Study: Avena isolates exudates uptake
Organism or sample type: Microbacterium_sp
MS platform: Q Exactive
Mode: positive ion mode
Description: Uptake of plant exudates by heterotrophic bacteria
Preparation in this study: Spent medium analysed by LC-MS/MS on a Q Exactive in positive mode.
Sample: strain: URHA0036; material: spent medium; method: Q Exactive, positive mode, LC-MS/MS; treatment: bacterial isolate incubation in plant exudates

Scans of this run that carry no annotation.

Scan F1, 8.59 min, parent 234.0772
# high, above 20% of base peak
112.074 144.993 234.077
# low, below 5%
63.982 85.915 89.077 121.054 161.072 179.013 179.107

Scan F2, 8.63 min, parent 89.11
# high, above 20% of base peak
70.066 72.082
# mid, 5-20%
72.045
# low, below 5%
55.055 71.070 73.066 73.085

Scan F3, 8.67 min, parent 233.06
# high, above 20% of base peak
112.074 144.993 233.064
# low, below 5%
100.037

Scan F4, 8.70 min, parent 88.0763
# high, above 20% of base peak
70.066 88.077
# mid, 5-20%
72.082
# low, below 5%
72.045

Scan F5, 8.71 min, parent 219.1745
# high, above 20% of base peak
219.175
# low, below 5%
55.899 69.016 70.990 100.943 200.165 203.143 205.160

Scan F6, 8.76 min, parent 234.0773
# high, above 20% of base peak
112.074 144.994 234.078
# low, below 5%
57.071 126.999 147.012 177.142 179.107

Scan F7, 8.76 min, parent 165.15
# high, above 20% of base peak
88.107 119.020 142.036 148.128 160.046
# mid, 5-20%
101.009 120.103 124.025 137.030 143.037 165.154
# low, below 5%
62.983 102.092 120.021

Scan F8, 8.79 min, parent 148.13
# high, above 20% of base peak
88.107 121.029 148.128
# mid, 5-20%
65.040 93.035
# low, below 5%
88.077 89.110 102.092 111.045

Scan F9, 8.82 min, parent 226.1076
# high, above 20% of base peak
60.046 226.109
# mid, 5-20%
90.056 114.962
# low, below 5%
85.886 90.886 107.050 208.096 209.129

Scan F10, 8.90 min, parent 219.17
# high, above 20% of base peak
117.043 133.038 146.069 160.085 176.117
# mid, 5-20%
80.939 147.168 176.080 177.006 200.030 201.239 203.143 205.160
# low, below 5%
60.974

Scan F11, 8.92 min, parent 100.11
# high, above 20% of base peak
55.055 56.966 59.061 71.953 83.086 100.113
# low, below 5%
56.050 58.030 58.962 84.090 96.887

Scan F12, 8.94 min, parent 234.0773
# high, above 20% of base peak
112.074 144.994 234.078
# low, below 5%
55.944 88.023 94.975 109.900 147.818 163.004 193.133
